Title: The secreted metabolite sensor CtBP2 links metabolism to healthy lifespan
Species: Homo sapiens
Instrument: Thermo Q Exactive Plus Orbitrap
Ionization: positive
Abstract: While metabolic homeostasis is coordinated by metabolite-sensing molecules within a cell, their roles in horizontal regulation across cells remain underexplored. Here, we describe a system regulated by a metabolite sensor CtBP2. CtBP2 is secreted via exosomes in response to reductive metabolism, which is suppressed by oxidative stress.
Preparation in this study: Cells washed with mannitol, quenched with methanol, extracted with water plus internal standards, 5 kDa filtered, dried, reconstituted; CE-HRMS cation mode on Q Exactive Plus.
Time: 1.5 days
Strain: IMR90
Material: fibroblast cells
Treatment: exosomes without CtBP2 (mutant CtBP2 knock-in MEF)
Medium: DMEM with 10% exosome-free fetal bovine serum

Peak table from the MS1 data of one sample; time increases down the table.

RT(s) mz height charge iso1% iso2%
404 578.427 9.2e4 - - -
404 578.302 8.3e4 - - -
404 770.398 7.9e4 1 58 -
404 578.552 5.3e4 - - -
404 661.345 3.4e4 - - -
404 77.023 1.6e4 - - -
404 514.269 1.4e4 - - -
404 145.576 7.4e4 - - -
404 773.732 7.1e4 - - -
404 133.061 5.6e4 - - -
404 663.057 5.4e4 - - -
404 662.914 4.6e4 - - -
404 663.344 4.1e4 - - -
404 773.064 3.6e4 1 54 -
404 287.160 2.0e4 - - -
404 663.630 1.6e4 - - -
404 578.803 1.6e4 - - -
404 580.677 1.2e4 - - -
405 773.398 1.2e5 - - -
405 773.230 7.9e4 3 117 -
405 154.086 6.3e4 1 9 -
405 663.201 5.8e4 - - -
405 580.301 4.1e4 - - -
405 580.175 3.9e4 - - -
405 580.426 3.5e4 - - -
405 580.552 2.6e4 - - -
405 662.771 2.0e4 - - -
405 580.050 1.3e4 - - -
405 663.487 2.4e4 - - -
405 238.147 1.9e4 - - -
405 146.078 1.8e4 - - -
405 248.647 1.6e4 - - -
405 157.086 1.2e4 - - -
406 290.145 9.0e4 1 10 -
406 271.103 8.2e4 1 11 -
406 136.055 2.7e4 - - -
406 122.574 2.4e4 - - -
406 141.091 1.4e4 - - -
406 596.061 2.4e4 - - -
406 160.133 2.3e4 - - -
406 596.311 2.0e4 - - -
406 247.140 1.7e4 - - -
406 273.119 1.2e4 - - -
407 794.745 5.3e4 - - -
407 681.211 5.1e4 - - -
407 681.068 4.6e4 1 14 -
407 91.039 4.5e4 - - -
407 649.313 2.9e4 1 32 -
407 794.077 2.9e4 1 59 -
407 85.028 2.5e4 - - -
407 596.186 2.4e4 2 37 -
407 326.157 2.2e4 - - -
407 595.935 2.1e4 2 77 -
407 128.070 1.4e4 - - -
407 99.044 1.2e4 - - -
407 127.039 1.2e4 - - -
408 220.597 1.0e5 2 19 -
408 794.411 7.6e4 1 11 -
408 440.187 5.3e4 1 19 -
408 794.244 5.1e4 3 129 -
408 790.074 4.8e4 3 108 -
408 592.933 4.4e4 - - -
408 681.354 4.1e4 - - -
408 797.077 3.5e4 - - -
408 678.922 3.3e4 1 59 92
408 793.241 2.4e4 - - -
408 681.639 2.2e4 - - -
408 677.206 2.2e4 1 30 -
408 594.808 2.1e4 2 45 -
408 598.060 2.1e4 - - -
408 679.065 2.1e4 1 55 -
408 683.496 1.7e4 - - -
408 594.434 1.7e4 - - -
408 201.112 1.6e4 - - -
408 97.028 1.6e4 - - -
408 678.067 1.5e4 - - -
408 595.810 1.4e4 - - -
408 246.624 1.4e4 - - -
408 791.740 1.2e4 - - -
408 677.493 6.9e4 - - -
408 790.240 5.8e4 3 89 -
408 677.637 4.9e4 - - -
408 677.780 4.1e4 1 24 80
408 677.350 3.9e4 - - -
408 792.075 3.6e4 3 83 -
408 146.154 3.1e4 - - -
408 677.923 2.7e4 - - -
408 796.910 2.2e4 3 147 -
408 683.353 2.2e4 - - -
408 683.210 2.1e4 - - -
408 280.175 1.8e4 - - -
408 683.782 1.3e4 - - -
408 597.935 1.2e4 2 59 -
409 791.908 3.9e4 3 83 -
409 593.184 3.2e4 1 48 47
409 592.808 3.1e4 2 64 -
409 593.059 3.0e4 - - -
409 681.496 2.6e4 - - -
409 679.636 2.3e4 - - -
409 797.410 1.9e4 - - -
409 679.352 1.7e4 1 28 -
409 245.137 1.5e4 - - -
409 592.683 1.4e4 - - -
409 683.639 1.4e4 - - -
409 598.186 1.2e4 - - -
409 792.908 3.8e4 - - -
409 792.741 3.2e4 3 91 -
409 679.209 2.9e4 1 44 -
409 594.933 2.5e4 - - -
409 789.906 2.2e4 1 71 -
409 595.058 2.2e4 - - -
409 130.159 1.8e4 - - -
409 679.494 1.7e4 - - -
409 594.309 1.6e4 - - -
409 113.060 1.4e4 - - -
409 180.979 1.2e4 - - -
410 158.117 3.8e4 - - -
410 168.979 3.5e4 - - -
410 136.953 1.6e4 - - -
410 596.560 1.3e4 - - -
410 309.165 1.4e5 1 12 -
410 544.234 1.0e5 1 22 -
410 280.201 6.4e4 2 30 -
410 382.181 4.7e4 1 13 -
410 145.049 2.1e4 - - -
410 146.081 1.5e4 - - -
411 274.650 1.5e4 - - -
411 194.066 5.4e4 2 18 -
411 83.060 2.7e4 - - -
411 150.055 1.7e4 - - -
411 237.103 1.6e4 - - -
411 246.145 1.3e4 - - -
411 259.201 1.2e4 - - -
411 174.091 1.2e4 - - -
412 750.086 5.8e4 1 17 -
412 193.566 2.0e4 - - -
412 194.117 2.3e4 - - -
412 282.100 1.4e4 - - -
412 157.086 1.3e4 - - -
413 69.113 3.5e4 - - -
413 201.065 1.4e4 - - -
414 300.198 5.1e4 2 38 -
414 172.169 4.2e4 - - -
414 162.076 3.0e4 - - -
414 178.107 1.2e4 - - -
415 61.028 8.0e4 - - -
415 128.717 2.6e4 - - -
415 135.569 2.2e4 - - -
415 617.696 2.0e4 - - -
415 180.102 1.2e4 - - -
415 706.368 1.3e5 - - -
415 249.155 9.3e4 1 11 -
415 705.939 9.1e4 - - -
415 617.948 7.5e4 2 40 -
415 394.215 7.3e4 - - -
415 525.285 7.2e4 - - -
415 823.260 6.9e4 1 59 -
415 90.055 6.5e4 - - -
415 708.510 6.3e4 - - -
415 705.795 5.1e4 1 38 24
415 618.198 4.5e4 - - -
415 708.079 4.2e4 1 32 -
415 825.925 3.6e4 - - -
415 708.796 3.1e4 - - -
415 552.506 2.2e4 - - -
415 114.066 2.0e4 - - -
415 72.055 1.6e4 - - -
415 284.649 1.5e4 - - -
415 549.175 1.2e4 - - -
416 706.082 1.5e5 - - -
416 823.928 1.5e5 - - -
416 710.220 1.4e5 - - -
416 706.224 1.3e5 - - -
416 184.169 1.2e5 1 13 -
416 712.362 1.1e5 - - -
416 710.363 1.1e5 - - -
416 826.260 1.0e5 3 75 -
416 618.073 9.7e4 - - -
416 621.443 9.0e4 - - -
416 708.366 8.3e4 - - -
416 709.647 7.4e4 1 35 -
416 706.511 6.7e4 - - -
416 619.947 6.7e4 - - -
416 708.223 6.3e4 - - -
416 621.192 6.3e4 2 113 -
416 617.822 5.9e4 2 68 -
416 710.506 5.1e4 - - -
416 620.198 4.7e4 - - -
416 706.654 4.6e4 - - -
416 620.072 4.1e4 - - -
416 712.648 4.1e4 - - -
416 619.822 3.8e4 2 87 -
416 135.568 2.9e4 - - -
416 128.718 2.9e4 - - -
416 708.939 2.6e4 - - -
416 621.819 2.5e4 - - -
416 549.510 2.1e4 - - -
416 552.283 2.1e4 3 80 -
416 552.395 2.0e4 - - -
416 549.399 1.8e4 3 68 -
